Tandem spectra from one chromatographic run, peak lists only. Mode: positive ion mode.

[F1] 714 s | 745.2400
strong (>30%): 183.997 660.086 685.291 726.583 727.378
medium (5-30%): 203.089 254.991 313.282 404.958 447.313 498.506 613.097 625.391 647.346 669.108 682.466 683.518 689.218 699.191 701.004 717.776 728.385

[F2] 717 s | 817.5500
strong (>30%): 576.172 632.213
medium (5-30%): 219.073 688.196
weak (<5%): 630.923

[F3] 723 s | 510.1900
strong (>30%): 237.080 238.080 239.076

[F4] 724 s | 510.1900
strong (>30%): 461.079
medium (5-30%): 237.056 238.064 239.055 460.312

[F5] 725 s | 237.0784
strong (>30%): 104.040 219.152
medium (5-30%): 123.056 137.048 146.169 159.138 163.139 171.142 172.160 173.129 177.121 179.147 180.054 191.241 195.185 201.179 209.230 218.155 220.189
weak (<5%): 97.112 109.115 125.109

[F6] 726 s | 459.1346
strong (>30%): 237.079
medium (5-30%): 163.061 221.084 281.051 355.070
weak (<5%): 149.045

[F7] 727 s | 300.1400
strong (>30%): 282.292 283.079
medium (5-30%): 111.127 113.049 116.140 160.154 165.113 171.084 194.127 215.010 218.986 221.146 240.265 254.257 255.246 258.135 272.205
weak (<5%): 131.087 236.022

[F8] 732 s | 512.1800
strong (>30%): 237.079 238.080 239.076
medium (5-30%): 133.085 164.920 240.077 241.073

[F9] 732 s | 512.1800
strong (>30%): 463.093
medium (5-30%): 237.070 238.122 239.087 240.030 241.047 462.024 495.384

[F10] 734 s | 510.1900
strong (>30%): 237.079 238.080 239.076

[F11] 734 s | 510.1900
strong (>30%): 461.082
medium (5-30%): 237.116 238.117 239.054 460.152

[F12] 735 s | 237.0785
strong (>30%): 219.172
medium (5-30%): 104.049 105.057 109.052 123.126 161.091 167.135 175.071 177.106 179.137 191.209 195.105 201.032
weak (<5%): 134.898 144.976 181.148 195.976 218.171

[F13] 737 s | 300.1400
strong (>30%): 282.184 283.180
medium (5-30%): 82.992 123.128 168.054 179.209 194.098 207.133 214.990 228.221 236.252 239.142 240.007 241.090 242.040 244.168 247.264 253.250 255.095 258.112 265.174 272.253

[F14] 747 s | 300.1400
strong (>30%): 282.263 283.308
medium (5-30%): 95.038 99.079 111.100 136.041 156.050 166.090 177.095 185.191 199.956 201.259 208.249 209.155 214.848 240.153 243.213 244.175 245.187 254.320 258.213 265.220

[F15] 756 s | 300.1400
strong (>30%): 282.160 283.145
medium (5-30%): 109.034 131.960 159.137 160.032 166.845 168.146 169.100 175.090 187.900 200.206 232.165 240.092 240.761 242.104 243.189 245.107 254.087 257.998 265.193 283.802

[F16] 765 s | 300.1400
strong (>30%): 254.238 282.327 283.120
medium (5-30%): 102.121 114.013 156.037 184.032 214.946 226.191 240.194 241.254 242.063 255.769 259.114 264.199 266.258
weak (<5%): 101.046 123.029 127.032 151.185 162.186 197.201

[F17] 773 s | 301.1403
strong (>30%): 240.194
medium (5-30%): 159.039 173.201 189.104 245.254 255.250 283.068 284.188
weak (<5%): 171.057 241.222 259.051

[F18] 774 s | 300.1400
strong (>30%): 282.143 283.303
medium (5-30%): 123.049 158.045 166.169 168.180 200.182 226.245 238.089 240.184 254.227 255.090 256.200 258.133 272.216
weak (<5%): 106.092 139.938 153.199 236.786 250.263

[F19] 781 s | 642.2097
strong (>30%): 237.079 355.069
medium (5-30%): 170.032 177.930 221.083 223.064 241.987 264.262 265.771 266.996 281.050 285.010 287.756 299.061 300.701 341.022 359.030 429.087 588.455

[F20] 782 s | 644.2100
strong (>30%): 373.070 594.956
medium (5-30%): 222.967 224.984 355.057 356.092 357.077 371.090 372.230 445.142 447.009 459.303 593.332 609.155 626.518 627.404
weak (<5%): 625.562

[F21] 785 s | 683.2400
strong (>30%): 627.303
medium (5-30%): 245.136 598.067 623.348 624.762 625.598 664.710 665.405 666.434
weak (<5%): 357.140

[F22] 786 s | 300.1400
strong (>30%): 125.951 167.965 241.030 282.159 283.243
medium (5-30%): 85.076 109.046 112.090 123.023 181.111 199.245 203.810 212.097 214.937 225.998 239.202 240.060 244.134 252.093 254.046 256.940 281.077

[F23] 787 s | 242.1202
strong (>30%): 182.041 183.198 224.085
medium (5-30%): 123.065 167.879 171.025 196.938 199.186 200.134 205.193 207.155 214.158 225.079
weak (<5%): 166.077 184.098 195.073 196.155 202.148

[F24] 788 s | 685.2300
strong (>30%): 666.935 667.617 668.441
medium (5-30%): 283.195 327.215 385.207 429.151 430.070 555.197 569.315 570.482 571.728 599.388 600.081 601.078 625.433 626.519 627.297 629.366 649.480 652.417 656.508

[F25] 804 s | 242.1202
strong (>30%): 182.159 224.090 225.128
medium (5-30%): 111.145 140.051 160.115 168.151 169.080 173.113 183.217 184.229 200.024 205.231 215.070
weak (<5%): 121.141 123.102 126.155 130.055 206.260 207.110 212.197

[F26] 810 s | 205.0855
strong (>30%): 205.086
medium (5-30%): 197.185

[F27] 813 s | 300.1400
strong (>30%): 282.112 283.142
medium (5-30%): 84.106 171.042 176.075 181.177 183.087 199.179 208.161 214.942 221.188 224.012 236.866 240.181 241.147 243.094 254.214 255.172 258.863 265.109 268.101 296.009

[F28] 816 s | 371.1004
strong (>30%): 266.999 285.010 355.070
medium (5-30%): 149.045 281.051 299.062

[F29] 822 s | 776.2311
strong (>30%): 184.073 281.051 341.018 355.070
medium (5-30%): 149.045 223.063 225.042 266.999 285.010 299.061 359.028 415.038 429.089
weak (<5%): 147.066 371.099

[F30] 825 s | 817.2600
strong (>30%): 282.980
medium (5-30%): 535.446 557.415 575.467

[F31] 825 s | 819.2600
strong (>30%): 282.999 559.616
medium (5-30%): 194.879 284.052 285.176 481.352 482.360 491.592 519.178 531.385 536.495 537.501 541.217 558.445 615.293 676.189 683.639 734.475 759.583 769.898 787.445 800.642

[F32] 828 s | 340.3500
strong (>30%): 305.255 323.271
medium (5-30%): 304.276 322.252

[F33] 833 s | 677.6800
strong (>30%): 338.305 339.292 340.279
medium (5-30%): 183.961
weak (<5%): 322.275

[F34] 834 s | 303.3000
strong (>30%): 121.024 135.017 149.039 163.058 177.088 191.084 205.106 219.135 233.156 247.162
medium (5-30%): 95.030 97.055 107.016 109.040 123.075 137.016 151.048 165.070 193.142 207.110 221.135 261.293

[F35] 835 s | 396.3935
strong (>30%): 354.266 360.359 376.286 378.204 379.162
medium (5-30%): 152.044 185.882 209.066 269.988 273.153 280.154 284.082 298.132 308.188 312.214 323.122 336.265 337.135 338.063 339.128 340.156 341.095

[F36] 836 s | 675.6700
strong (>30%): 184.073
medium (5-30%): 185.077 186.077

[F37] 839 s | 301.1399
strong (>30%): 240.157
medium (5-30%): 196.931 227.188 241.124 242.048 245.138 255.085 283.158
weak (<5%): 213.250 273.104 284.292

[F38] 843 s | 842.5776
strong (>30%): 757.257 783.492 824.449 825.498
medium (5-30%): 184.014 376.231 424.141 657.772 695.556 728.493 733.306 762.607 766.477 768.629 778.637 782.567 785.402 796.596 805.828 810.688 811.641 813.788

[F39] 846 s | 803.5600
strong (>30%): 219.174 220.178
medium (5-30%): 221.181
weak (<5%): 184.073

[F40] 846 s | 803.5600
strong (>30%): 219.058 220.051 786.327
medium (5-30%): 203.024 204.126 221.075 730.197 785.330

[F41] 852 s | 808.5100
strong (>30%): 370.174 371.177 589.344 808.513
medium (5-30%): 152.007 219.174 220.178 241.156 242.160 588.341 590.347
weak (<5%): 372.179

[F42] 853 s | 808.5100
strong (>30%): 370.062 371.064 588.260 589.258
medium (5-30%): 241.047 242.035 372.151 590.220
weak (<5%): 623.393

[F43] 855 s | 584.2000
strong (>30%): 237.079 238.080 239.076
medium (5-30%): 313.095
weak (<5%): 311.098

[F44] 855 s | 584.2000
strong (>30%): 534.952
medium (5-30%): 237.004 237.983 238.986
weak (<5%): 373.021

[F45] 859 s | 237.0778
strong (>30%): 104.109 219.216
medium (5-30%): 95.119 105.057 159.052 161.155 163.116 171.090 179.151 191.196 201.073 218.108
weak (<5%): 111.023 113.100 123.003 153.094

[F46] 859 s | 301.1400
strong (>30%): 240.156 301.143
medium (5-30%): 187.035 203.081 241.165 243.180 245.132 283.049 284.102
weak (<5%): 175.093

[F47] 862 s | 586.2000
strong (>30%): 537.050
medium (5-30%): 236.987 237.936 238.976 239.997 241.044 536.412
weak (<5%): 313.100

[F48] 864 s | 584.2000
strong (>30%): 237.079 238.080 239.076
medium (5-30%): 311.098 313.095

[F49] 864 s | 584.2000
strong (>30%): 535.022
medium (5-30%): 237.080 238.062 239.013
weak (<5%): 373.114

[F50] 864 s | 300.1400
strong (>30%): 282.167 283.219
medium (5-30%): 80.932 114.019 136.993 146.094 154.053 193.113 196.218 226.105 237.198 240.029 241.100 242.125 245.197 253.296 254.172 264.920 265.962
weak (<5%): 66.991 225.249 231.224

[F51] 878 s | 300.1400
strong (>30%): 240.194 282.184 283.204
medium (5-30%): 93.021 101.956 139.163 164.953 197.117 215.195 216.147 219.126 226.192 242.008 245.068 254.142 256.183 257.972 259.048 264.263 284.222
weak (<5%): 205.080 212.062

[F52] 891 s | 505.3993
strong (>30%): 487.396 496.879
medium (5-30%): 371.096 431.240 445.387 447.244 488.368 505.395
weak (<5%): 413.155 420.076 461.227

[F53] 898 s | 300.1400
strong (>30%): 239.957 282.202 283.228
medium (5-30%): 96.972 137.061 153.112 168.089 205.233 208.203 214.093 222.267 223.194 241.172 254.203 257.815 265.128
weak (<5%): 171.933 187.234 224.133

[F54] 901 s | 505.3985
strong (>30%): 487.365 496.886 497.493
medium (5-30%): 223.145 285.256 311.101 391.289 399.452 417.295 420.074 421.004 431.336 445.418 447.376 459.385 460.416 467.387 469.400 473.443 488.459
weak (<5%): 392.245 472.449

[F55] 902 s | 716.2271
strong (>30%): 237.079 341.017 355.070 359.028
medium (5-30%): 149.045 223.064 225.042 266.999 281.051 285.010 299.061 371.100 429.088
weak (<5%): 146.982

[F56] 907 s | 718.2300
strong (>30%): 429.013 430.113 431.013 447.067 668.964 682.993
medium (5-30%): 281.083 283.002 354.949 356.044 356.959 371.020 372.087 373.024 445.140 446.010 521.135 653.104 667.674 700.549
weak (<5%): 297.121 652.470

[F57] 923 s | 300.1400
strong (>30%): 240.133 282.229 283.152
medium (5-30%): 123.055 165.032 168.044 208.090 216.063 223.082 255.281 284.029
weak (<5%): 83.006 114.102 124.059 169.049 212.090 265.045 284.983

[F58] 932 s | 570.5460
strong (>30%): 225.180 272.308
medium (5-30%): 135.013 137.050 149.023 328.329 496.477 553.402
weak (<5%): 121.040 123.138

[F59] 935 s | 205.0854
strong (>30%): 205.086
medium (5-30%): 104.070

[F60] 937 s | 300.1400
strong (>30%): 282.170 283.155
medium (5-30%): 95.020 102.022 130.998 196.925 211.096 212.091 227.273 240.055 241.059 242.062 243.272 258.107 265.188
weak (<5%): 196.216 200.107

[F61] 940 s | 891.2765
strong (>30%): 282.949 302.941 609.494 625.567 631.461
medium (5-30%): 270.897 545.203 546.215 592.185 593.317 619.245 649.511 718.239 806.554 813.726 816.437 817.580 830.803 831.536 848.016 872.382 873.713

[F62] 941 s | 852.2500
strong (>30%): 282.906 354.996 592.513 816.893
medium (5-30%): 281.074 356.065 356.960 371.033 372.962 429.025 430.088 431.069 444.904 446.113 447.107 504.124 505.074 570.501 579.107 610.557 815.327 817.496

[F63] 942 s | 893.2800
strong (>30%): 282.956 544.876 607.355 608.674 610.639 632.644 680.638 766.131 874.678 875.572
medium (5-30%): 325.074 548.425 626.490 633.456 748.592 750.528 795.413 807.686 808.424 833.491 834.621 837.651

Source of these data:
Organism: Homo sapiens
Acquired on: LTQ Velos ETD
Sample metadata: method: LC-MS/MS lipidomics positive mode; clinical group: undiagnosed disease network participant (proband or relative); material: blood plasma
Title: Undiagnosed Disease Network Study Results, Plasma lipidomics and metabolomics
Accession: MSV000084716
